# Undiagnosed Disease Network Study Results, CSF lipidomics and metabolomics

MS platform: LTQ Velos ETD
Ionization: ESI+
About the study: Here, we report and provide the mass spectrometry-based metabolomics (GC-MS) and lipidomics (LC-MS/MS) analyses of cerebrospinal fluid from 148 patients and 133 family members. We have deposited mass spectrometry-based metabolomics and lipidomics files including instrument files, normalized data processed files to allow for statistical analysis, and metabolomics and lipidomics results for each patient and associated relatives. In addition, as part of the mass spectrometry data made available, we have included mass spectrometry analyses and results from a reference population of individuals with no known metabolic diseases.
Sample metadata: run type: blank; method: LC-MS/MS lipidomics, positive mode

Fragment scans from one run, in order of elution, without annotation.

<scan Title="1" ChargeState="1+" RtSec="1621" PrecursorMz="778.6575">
<x>731.549 743.565 760.642 761.587</x>
<i>53 999 155 348</i>
</scan>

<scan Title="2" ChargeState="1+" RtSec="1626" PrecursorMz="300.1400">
<x>169.130 201.092 211.070 220.154 237.074 240.083 245.006 254.298 300.144</x>
<i>42 40 22 28 43 75 12 48 999</i>
</scan>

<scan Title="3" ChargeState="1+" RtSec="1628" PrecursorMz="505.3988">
<x>252.954 267.108 270.857 378.303 445.307 446.980 487.247 488.145 496.876 497.495</x>
<i>999 120 79 81 157 99 241 254 218 97</i>
</scan>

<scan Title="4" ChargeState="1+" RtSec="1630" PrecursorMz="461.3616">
<x>85.092 99.095 113.091 141.136 149.018 155.117 289.067 303.077 307.169 321.172</x>
<i>374 402 67 760 117 566 999 793 371 304</i>
</scan>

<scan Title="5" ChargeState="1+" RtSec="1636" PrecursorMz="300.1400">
<x>171.170 239.251 242.273 245.178 255.225 264.178 272.951 282.354 283.278 289.263</x>
<i>160 140 249 999 54 85 64 94 227 184</i>
</scan>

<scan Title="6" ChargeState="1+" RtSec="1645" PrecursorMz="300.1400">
<x>168.101 188.803 234.065 240.866 244.104 254.115 257.227 283.184</x>
<i>106 217 215 127 98 207 369 999</i>
</scan>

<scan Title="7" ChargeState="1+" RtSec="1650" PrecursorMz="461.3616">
<x>83.034 85.058 99.070 141.056 149.001 155.086 289.092 303.084 307.141 321.151</x>
<i>87 380 404 752 124 629 999 776 399 306</i>
</scan>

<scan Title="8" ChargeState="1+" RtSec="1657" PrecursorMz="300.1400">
<x>95.100 139.156 168.027 240.260 242.930 254.212 282.303</x>
<i>291 110 238 317 209 165 999</i>
</scan>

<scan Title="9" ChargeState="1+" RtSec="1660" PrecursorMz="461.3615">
<x>85.109 99.090 113.091 141.106 149.039 155.160 289.097 303.102 307.152 321.164</x>
<i>376 423 75 776 123 571 999 816 389 324</i>
</scan>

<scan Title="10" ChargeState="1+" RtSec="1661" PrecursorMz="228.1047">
<x>167.170 168.213 169.845 175.096 182.132 186.038 187.014 193.191 210.111 211.183</x>
<i>319 466 806 461 564 703 855 934 920 999</i>
</scan>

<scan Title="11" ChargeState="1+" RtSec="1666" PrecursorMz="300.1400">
<x>165.096 167.982 199.136 227.158 240.199 245.195 258.768 281.156 282.289 283.241</x>
<i>119 299 146 91 482 133 126 97 999 363</i>
</scan>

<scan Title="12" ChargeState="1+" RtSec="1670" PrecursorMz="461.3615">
<x>85.079 99.101 141.132 148.976 155.099 289.087 303.088 307.159 321.176 443.367</x>
<i>387 447 788 122 652 999 860 411 327 100</i>
</scan>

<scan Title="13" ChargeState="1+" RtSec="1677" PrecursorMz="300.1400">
<x>84.117 102.137 171.084 214.795 226.184 232.109 258.034 272.086 282.122 282.974</x>
<i>119 118 167 192 106 214 296 227 514 999</i>
</scan>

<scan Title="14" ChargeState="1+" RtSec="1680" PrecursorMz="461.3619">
<x>85.101 99.085 141.052 149.056 155.089 288.177 289.114 303.091 307.153 321.167</x>
<i>339 469 745 130 617 68 999 757 370 324</i>
</scan>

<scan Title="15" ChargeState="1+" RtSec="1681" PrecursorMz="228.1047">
<x>142.179 168.105 169.880 186.140 187.076 192.200 193.233 209.222 210.252 211.182</x>
<i>360 573 727 347 596 186 423 124 470 999</i>
</scan>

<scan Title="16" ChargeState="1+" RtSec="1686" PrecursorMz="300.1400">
<x>167.947 199.204 204.249 223.993 228.195 244.099 245.131 272.297 283.207 285.193</x>
<i>454 226 144 106 89 221 270 166 999 100</i>
</scan>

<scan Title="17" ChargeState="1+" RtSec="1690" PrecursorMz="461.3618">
<x>85.070 99.072 141.077 149.000 155.123 289.055 303.051 307.138 321.142 443.322</x>
<i>408 472 881 105 646 999 851 428 319 98</i>
</scan>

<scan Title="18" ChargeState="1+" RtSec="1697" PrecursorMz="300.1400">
<x>105.928 183.171 193.130 240.067 245.013 262.258 265.184 272.032 282.279 283.110</x>
<i>200 133 144 609 532 172 427 212 988 999</i>
</scan>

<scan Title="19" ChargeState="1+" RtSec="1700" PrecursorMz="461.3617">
<x>83.072 99.061 141.082 148.951 155.101 289.068 303.081 307.137 321.160 443.234</x>
<i>61 401 781 103 713 999 777 358 277 88</i>
</scan>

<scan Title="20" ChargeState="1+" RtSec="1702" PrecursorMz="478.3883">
<x>168.083 418.349 421.119 433.354 446.400 447.379 459.485 460.291 461.248 478.393</x>
<i>188 322 244 298 162 947 183 999 438 785</i>
</scan>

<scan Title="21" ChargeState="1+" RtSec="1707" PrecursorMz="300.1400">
<x>95.098 106.027 190.197 192.971 226.149 236.179 237.106 259.142 282.284 283.138</x>
<i>309 752 582 242 346 695 397 224 999 819</i>
</scan>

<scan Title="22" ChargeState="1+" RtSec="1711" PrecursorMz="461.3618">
<x>85.107 99.059 141.092 149.020 155.085 289.049 303.083 307.120 321.136 443.176</x>
<i>364 413 813 121 566 999 928 375 345 97</i>
</scan>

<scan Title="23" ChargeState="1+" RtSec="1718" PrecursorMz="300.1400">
<x>168.108 226.756 239.002 245.296 255.274 257.150 258.239 264.309 282.336 283.159</x>
<i>347 105 93 410 621 130 106 175 999 627</i>
</scan>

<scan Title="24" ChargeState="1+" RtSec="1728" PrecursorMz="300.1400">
<x>106.091 153.180 195.126 199.904 237.187 240.019 241.165 245.057 256.785 282.324</x>
<i>487 280 221 988 404 973 366 561 496 999</i>
</scan>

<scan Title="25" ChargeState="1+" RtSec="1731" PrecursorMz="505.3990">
<x>253.078 311.294 445.176 447.252 447.975 470.215 487.366 488.521 489.294 497.122</x>
<i>405 137 284 399 129 163 824 283 155 999</i>
</scan>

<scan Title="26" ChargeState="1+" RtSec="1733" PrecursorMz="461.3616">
<x>85.065 99.049 141.061 149.013 155.083 289.057 303.097 307.220 321.137 443.158</x>
<i>396 453 873 96 681 999 899 389 316 99</i>
</scan>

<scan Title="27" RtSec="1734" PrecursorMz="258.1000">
<x>198.041 199.061 199.880 203.239 212.222 216.059 223.047 230.075 240.225 241.215</x>
<i>335 302 152 128 240 221 203 628 999 237</i>
</scan>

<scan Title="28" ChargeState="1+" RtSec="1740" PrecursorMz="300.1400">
<x>171.141 189.069 199.013 201.159 202.139 222.218 242.214 262.058 282.271 283.327</x>
<i>693 204 143 190 243 229 147 177 850 999</i>
</scan>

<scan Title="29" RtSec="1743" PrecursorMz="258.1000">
<x>90.103 160.087 185.959 197.170 198.060 199.122 216.102 230.238 240.217 241.227</x>
<i>160 114 138 106 352 174 164 236 999 435</i>
</scan>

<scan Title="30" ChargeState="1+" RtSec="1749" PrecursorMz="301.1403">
<x>168.156 205.086 216.140 240.269 245.142 253.290 257.069 258.260 282.234 283.294</x>
<i>53 83 52 999 291 67 53 115 65 199</i>
</scan>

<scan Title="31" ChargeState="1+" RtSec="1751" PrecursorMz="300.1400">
<x>124.038 155.132 171.199 188.954 190.243 240.012 240.966 245.049 265.275 282.333</x>
<i>932 295 669 346 209 999 484 585 419 468</i>
</scan>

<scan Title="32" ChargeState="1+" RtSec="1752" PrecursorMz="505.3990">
<x>252.968 387.012 445.197 447.292 448.276 463.055 469.112 487.526 488.392 497.051</x>
<i>242 186 373 338 168 221 219 999 478 654</i>
</scan>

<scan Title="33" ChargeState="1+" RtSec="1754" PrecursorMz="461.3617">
<x>85.087 99.074 141.065 148.972 155.148 289.091 303.118 307.201 321.185 443.291</x>
<i>400 402 690 121 562 999 747 426 329 83</i>
</scan>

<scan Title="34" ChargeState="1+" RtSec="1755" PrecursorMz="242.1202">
<x>101.140 156.188 171.142 182.106 183.118 184.229 196.147 200.153 224.233 225.205</x>
<i>119 189 118 999 301 325 166 178 360 198</i>
</scan>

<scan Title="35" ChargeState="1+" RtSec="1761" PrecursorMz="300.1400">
<x>185.098 213.089 240.007 241.105 245.083 254.186 256.238 258.019 282.224 283.251</x>
<i>193 358 164 67 69 66 244 188 349 999</i>
</scan>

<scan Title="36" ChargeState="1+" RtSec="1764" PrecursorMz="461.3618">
<x>85.110 99.089 141.102 148.986 155.116 289.065 303.089 307.166 321.177 443.284</x>
<i>372 521 825 124 707 999 940 397 322 111</i>
</scan>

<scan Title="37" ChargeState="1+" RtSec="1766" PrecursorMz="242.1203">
<x>97.029 165.204 168.156 182.193 183.169 196.186 200.043 214.222 215.217 223.991</x>
<i>56 80 41 999 164 129 280 93 45 328</i>
</scan>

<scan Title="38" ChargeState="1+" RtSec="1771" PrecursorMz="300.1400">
<x>199.006 239.230 240.178 241.171 241.962 245.219 254.088 254.867 282.294 283.285</x>
<i>96 93 999 311 153 549 198 107 330 421</i>
</scan>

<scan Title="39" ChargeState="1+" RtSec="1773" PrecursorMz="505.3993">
<x>253.014 387.116 431.014 445.293 446.244 447.235 461.242 487.360 488.208 496.898</x>
<i>414 379 220 427 340 645 233 999 504 861</i>
</scan>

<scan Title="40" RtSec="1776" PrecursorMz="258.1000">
<x>109.134 167.169 168.068 186.101 198.140 199.002 201.138 215.266 240.226 241.175</x>
<i>169 137 163 177 111 233 296 164 999 535</i>
</scan>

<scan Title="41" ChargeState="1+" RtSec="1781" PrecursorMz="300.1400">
<x>79.968 169.103 206.058 212.867 240.207 245.291 256.170 259.111 282.239 284.186</x>
<i>74 222 120 154 520 77 158 164 999 177</i>
</scan>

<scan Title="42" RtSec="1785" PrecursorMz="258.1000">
<x>90.027 169.184 198.078 199.013 199.961 216.158 230.149 240.203 241.217 258.103</x>
<i>126 158 363 231 202 145 168 999 614 789</i>
</scan>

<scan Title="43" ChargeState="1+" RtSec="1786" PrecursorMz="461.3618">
<x>85.074 99.075 141.104 149.035 155.144 289.100 303.066 307.154 321.154 443.272</x>
<i>390 430 852 119 626 999 788 467 323 70</i>
</scan>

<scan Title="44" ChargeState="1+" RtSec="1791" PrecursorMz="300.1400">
<x>115.083 134.944 194.100 199.186 205.089 212.166 245.129 264.077 272.209 282.223</x>
<i>157 174 528 283 143 151 529 283 238 999</i>
</scan>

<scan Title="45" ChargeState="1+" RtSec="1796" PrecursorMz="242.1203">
<x>124.048 165.126 170.176 182.060 183.176 184.228 196.246 200.084 212.251 224.191</x>
<i>92 116 117 999 277 104 160 230 89 310</i>
</scan>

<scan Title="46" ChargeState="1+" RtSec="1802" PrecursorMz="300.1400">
<x>133.003 136.180 168.085 170.966 182.122 239.106 245.137 258.263 282.079 283.329</x>
<i>94 594 288 154 309 171 822 279 413 999</i>
</scan>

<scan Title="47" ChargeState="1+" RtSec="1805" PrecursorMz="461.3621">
<x>83.054 85.100 99.077 141.070 148.956 155.091 289.057 303.093 307.229 321.130</x>
<i>67 379 359 756 116 600 999 766 380 310</i>
</scan>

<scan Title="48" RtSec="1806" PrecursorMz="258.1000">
<x>197.122 198.140 200.022 201.161 201.845 216.015 230.215 239.261 240.140 241.180</x>
<i>94 235 89 162 74 182 103 74 999 719</i>
</scan>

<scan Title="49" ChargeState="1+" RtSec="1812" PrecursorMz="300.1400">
<x>168.029 171.148 183.854 189.177 212.068 240.174 245.263 272.127 282.295 283.197</x>
<i>621 420 229 202 453 223 498 195 999 635</i>
</scan>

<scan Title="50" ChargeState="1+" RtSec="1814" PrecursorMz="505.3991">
<x>252.977 387.072 388.397 445.218 447.292 469.804 487.546 488.319 497.125 498.096</x>
<i>211 499 237 323 568 489 717 466 999 256</i>
</scan>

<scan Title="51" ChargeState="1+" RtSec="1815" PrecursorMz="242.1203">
<x>155.201 156.155 182.089 183.110 184.161 196.081 199.998 223.271 224.125 225.287</x>
<i>77 155 999 251 135 201 259 78 403 183</i>
</scan>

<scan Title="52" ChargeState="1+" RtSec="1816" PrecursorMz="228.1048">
<x>101.133 168.067 169.077 170.053 175.097 186.105 186.930 193.181 210.156 211.126</x>
<i>144 473 337 367 224 211 639 297 513 999</i>
</scan>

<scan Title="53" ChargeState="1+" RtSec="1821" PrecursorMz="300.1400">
<x>138.107 189.117 195.217 206.121 215.026 243.298 245.136 282.302 283.245 285.197</x>
<i>725 453 583 409 552 757 963 996 999 689</i>
</scan>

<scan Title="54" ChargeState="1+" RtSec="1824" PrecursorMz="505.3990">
<x>252.961 321.084 387.136 389.081 445.258 447.224 469.213 487.270 488.360 496.980</x>
<i>488 188 201 274 347 249 150 580 317 999</i>
</scan>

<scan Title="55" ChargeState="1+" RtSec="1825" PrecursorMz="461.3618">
<x>85.091 99.088 141.089 148.954 155.111 289.078 303.172 307.130 321.164 443.205</x>
<i>450 458 833 126 640 999 919 432 315 102</i>
</scan>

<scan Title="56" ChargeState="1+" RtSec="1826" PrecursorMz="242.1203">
<x>124.134 165.063 182.171 183.175 184.201 196.125 198.128 200.204 224.072 225.160</x>
<i>52 54 999 216 181 131 93 235 304 147</i>
</scan>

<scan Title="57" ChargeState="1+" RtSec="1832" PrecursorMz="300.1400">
<x>213.823 238.169 245.041 262.033 282.187 284.143</x>
<i>133 82 612 81 999 50</i>
</scan>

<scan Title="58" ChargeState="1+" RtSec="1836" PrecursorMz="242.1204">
<x>70.959 156.197 165.099 182.042 183.043 196.194 200.175 224.172 225.272</x>
<i>46 102 47 999 286 148 153 420 266</i>
</scan>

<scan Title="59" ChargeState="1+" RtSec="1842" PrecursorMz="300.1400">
<x>103.115 109.136 205.110 206.206 240.156 245.099 267.183 272.203 282.212 283.189</x>
<i>124 999 722 119 168 712 211 170 699 145</i>
</scan>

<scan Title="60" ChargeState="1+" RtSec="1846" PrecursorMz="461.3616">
<x>85.069 99.105 141.094 148.958 155.098 289.037 303.129 307.172 321.197 443.214</x>
<i>361 433 738 115 632 999 869 375 287 96</i>
</scan>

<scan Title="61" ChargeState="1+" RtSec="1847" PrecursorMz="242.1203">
<x>142.032 156.166 162.151 164.982 182.059 183.199 184.173 200.097 224.126 225.201</x>
<i>114 50 47 45 999 229 290 623 453 114</i>
</scan>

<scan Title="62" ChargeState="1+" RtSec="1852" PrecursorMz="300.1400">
<x>83.081 141.879 168.089 192.031 212.989 238.953 245.260 252.183 300.137</x>
<i>56 135 58 320 50 132 95 268 999</i>
</scan>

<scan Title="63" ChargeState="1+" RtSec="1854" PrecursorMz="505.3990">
<x>253.005 445.047 446.124 447.202 463.315 469.293 487.305 488.342 496.002 497.101</x>
<i>576 343 183 685 259 189 615 415 253 999</i>
</scan>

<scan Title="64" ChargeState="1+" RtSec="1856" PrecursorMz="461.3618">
<x>85.081 99.086 141.111 148.924 155.081 289.041 303.049 307.082 321.110 443.127</x>
<i>319 414 709 113 604 999 816 361 302 102</i>
</scan>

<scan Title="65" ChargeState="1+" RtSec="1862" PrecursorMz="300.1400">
<x>97.050 109.103 199.984 213.032 240.237 242.946 245.167 254.279 264.258 281.946</x>
<i>205 588 443 711 313 190 915 255 605 999</i>
</scan>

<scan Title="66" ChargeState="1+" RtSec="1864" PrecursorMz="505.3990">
<x>253.090 387.074 399.217 445.210 447.186 448.214 487.321 488.361 496.836 497.447</x>
<i>534 211 180 476 693 205 999 411 716 292</i>
</scan>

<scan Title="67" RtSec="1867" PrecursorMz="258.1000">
<x>157.109 174.179 184.121 198.066 199.178 200.013 201.066 230.276 240.154 241.190</x>
<i>113 128 131 480 243 180 141 393 999 782</i>
</scan>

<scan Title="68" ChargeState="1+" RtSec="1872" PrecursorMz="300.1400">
<x>81.083 106.073 197.109 199.084 212.110 224.826 240.277 255.320 264.237 283.130</x>
<i>365 362 999 551 362 483 449 392 409 467</i>
</scan>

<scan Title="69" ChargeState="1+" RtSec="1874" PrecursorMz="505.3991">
<x>252.978 385.351 387.407 445.139 447.120 463.255 487.521 488.432 496.056 497.276</x>
<i>176 150 276 261 711 159 999 584 244 903</i>
</scan>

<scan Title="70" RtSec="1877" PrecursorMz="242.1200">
<x>118.057 165.070 182.116 183.140 196.127 200.037 214.113 224.196 225.229 229.951</x>
<i>54 175 999 151 441 208 62 468 162 39</i>
</scan>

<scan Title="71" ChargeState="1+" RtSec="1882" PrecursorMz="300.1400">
<x>168.214 170.916 224.209 243.050 245.255 255.255 257.162 258.017 264.096 283.280</x>
<i>126 165 117 100 282 123 101 125 175 999</i>
</scan>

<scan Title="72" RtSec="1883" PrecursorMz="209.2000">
<x>139.146 148.988 152.121 153.117 167.001 182.218 190.999</x>
<i>230 999 39 64 450 317 816</i>
</scan>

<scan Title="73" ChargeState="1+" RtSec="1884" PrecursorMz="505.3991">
<x>253.019 387.042 388.928 446.511 447.151 448.143 461.086 487.431 488.362 496.899</x>
<i>328 330 234 335 678 137 140 783 151 999</i>
</scan>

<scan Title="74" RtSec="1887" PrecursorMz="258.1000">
<x>109.100 183.129 190.154 198.130 198.970 200.127 222.269 240.239 241.115 258.096</x>
<i>235 218 225 270 423 497 246 990 943 999</i>
</scan>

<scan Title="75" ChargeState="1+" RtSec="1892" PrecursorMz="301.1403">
<x>163.190 173.202 240.296 240.962 242.168 243.223 245.114 256.876 283.041 301.136</x>
<i>12 11 136 8 8 10 49 9 35 999</i>
</scan>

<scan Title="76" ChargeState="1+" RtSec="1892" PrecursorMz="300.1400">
<x>155.162 170.887 176.077 180.025 241.232 242.247 243.167 245.065 264.309 283.093</x>
<i>380 160 85 146 123 360 458 999 269 673</i>
</scan>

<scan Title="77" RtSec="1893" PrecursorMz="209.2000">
<x>139.152 149.015 152.171 153.178 166.139 167.038 182.192 191.055</x>
<i>262 999 47 48 31 472 281 841</i>
</scan>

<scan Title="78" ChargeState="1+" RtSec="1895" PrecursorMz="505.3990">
<x>252.989 269.130 431.192 445.200 447.290 487.405 488.285 496.976 497.680 505.393</x>
<i>327 169 157 281 439 348 393 475 175 999</i>
</scan>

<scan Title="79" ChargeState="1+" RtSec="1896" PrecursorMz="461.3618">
<x>83.091 85.068 99.079 141.082 148.988 155.099 289.030 303.076 307.290 321.121</x>
<i>78 399 421 826 111 612 999 996 329 286</i>
</scan>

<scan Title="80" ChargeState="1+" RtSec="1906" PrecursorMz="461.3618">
<x>85.088 99.080 141.109 149.003 155.113 289.094 303.070 307.143 321.140 443.180</x>
<i>422 420 892 114 687 999 899 406 380 96</i>
</scan>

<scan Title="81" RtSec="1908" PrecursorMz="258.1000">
<x>81.025 99.101 197.849 198.874 199.991 201.003 213.128 230.237 240.106 241.224</x>
<i>137 113 233 128 171 212 92 147 680 999</i>
</scan>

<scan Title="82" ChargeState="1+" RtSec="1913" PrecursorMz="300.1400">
<x>168.081 237.246 242.172 245.182 257.109 263.927 282.086 283.205</x>
<i>220 393 321 478 98 299 280 999</i>
</scan>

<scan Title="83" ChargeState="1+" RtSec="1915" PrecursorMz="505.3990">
<x>252.958 269.138 387.219 445.285 447.310 469.334 486.883 487.525 488.420 496.987</x>
<i>531 179 308 311 585 298 559 438 282 999</i>
</scan>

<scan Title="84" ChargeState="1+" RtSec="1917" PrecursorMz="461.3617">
<x>83.088 85.087 99.085 141.101 149.097 155.093 289.049 303.106 307.142 321.180</x>
<i>90 397 455 833 120 620 999 858 443 326</i>
</scan>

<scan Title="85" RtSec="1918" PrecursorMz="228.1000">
<x>126.876 140.169 142.167 168.174 170.038 182.106 186.140 187.062 193.158 211.241</x>
<i>115 197 264 598 341 191 330 999 611 985</i>
</scan>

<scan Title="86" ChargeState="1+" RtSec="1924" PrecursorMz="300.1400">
<x>81.001 169.052 174.070 200.133 203.195 232.089 245.052 247.179 282.239 283.303</x>
<i>97 190 41 213 97 77 999 38 287 778</i>
</scan>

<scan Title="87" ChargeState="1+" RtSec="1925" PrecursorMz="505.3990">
<x>252.963 386.921 388.079 445.154 446.277 447.250 463.376 487.524 488.384 497.095</x>
<i>321 324 248 583 247 512 166 509 360 999</i>
</scan>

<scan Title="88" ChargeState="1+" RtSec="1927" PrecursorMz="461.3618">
<x>83.061 85.070 99.075 141.064 148.970 155.107 289.083 303.084 307.112 321.139</x>
<i>114 410 452 817 100 650 999 893 360 305</i>
</scan>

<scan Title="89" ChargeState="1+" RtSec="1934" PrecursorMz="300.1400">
<x>114.073 119.082 196.872 245.132 253.100 259.034 272.268 282.258 283.051</x>
<i>65 226 51 707 206 81 129 443 999</i>
</scan>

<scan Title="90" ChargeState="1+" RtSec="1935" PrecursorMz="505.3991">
<x>253.088 389.011 417.206 445.213 447.039 469.188 487.442 488.199 496.906 497.602</x>
<i>427 187 165 407 789 483 442 999 564 295</i>
</scan>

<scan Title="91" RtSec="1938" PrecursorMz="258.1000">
<x>95.105 154.094 155.145 183.186 198.119 199.019 200.065 223.091 240.173 241.190</x>
<i>233 102 144 122 218 478 69 77 999 736</i>
</scan>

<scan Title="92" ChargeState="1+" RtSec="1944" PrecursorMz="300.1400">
<x>167.059 176.114 201.086 240.167 245.110 257.285 264.091 272.110 282.072 284.033</x>
<i>146 279 271 490 999 912 551 139 408 740</i>
</scan>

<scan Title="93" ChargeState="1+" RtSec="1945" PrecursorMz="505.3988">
<x>253.073 386.846 388.876 389.911 445.236 447.156 469.082 487.226 488.241 497.053</x>
<i>460 468 292 233 388 523 332 742 522 999</i>
</scan>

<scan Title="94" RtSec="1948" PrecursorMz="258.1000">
<x>90.125 197.981 199.108 200.000 201.164 212.246 216.018 239.093 240.276 241.147</x>
<i>120 471 293 172 130 110 179 183 786 999</i>
</scan>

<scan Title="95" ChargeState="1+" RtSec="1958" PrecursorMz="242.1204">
<x>156.088 179.018 181.171 182.000 183.029 188.185 196.960 200.169 224.155 225.117</x>
<i>47 41 114 999 183 51 90 298 298 158</i>
</scan>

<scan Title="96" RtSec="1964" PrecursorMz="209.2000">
<x>100.115 149.022 152.185 153.185 166.986 182.183 191.022</x>
<i>64 999 31 38 428 320 771</i>
</scan>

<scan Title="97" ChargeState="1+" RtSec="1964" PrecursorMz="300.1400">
<x>141.049 171.184 202.006 215.185 222.911 241.092 282.297 283.089</x>
<i>144 179 359 108 253 143 766 999</i>
</scan>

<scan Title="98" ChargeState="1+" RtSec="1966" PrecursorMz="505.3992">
<x>253.042 388.071 445.101 447.168 469.211 487.408 488.256 496.723 497.442 505.400</x>
<i>118 168 501 133 168 411 203 372 152 999</i>
</scan>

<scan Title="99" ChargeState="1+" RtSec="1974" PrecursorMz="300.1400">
<x>171.107 242.064 268.306 282.144 283.265</x>
<i>118 186 209 389 999</i>
</scan>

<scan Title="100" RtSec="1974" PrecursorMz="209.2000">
<x>139.101 149.003 153.188 167.003 191.005</x>
<i>309 999 80 487 890</i>
</scan>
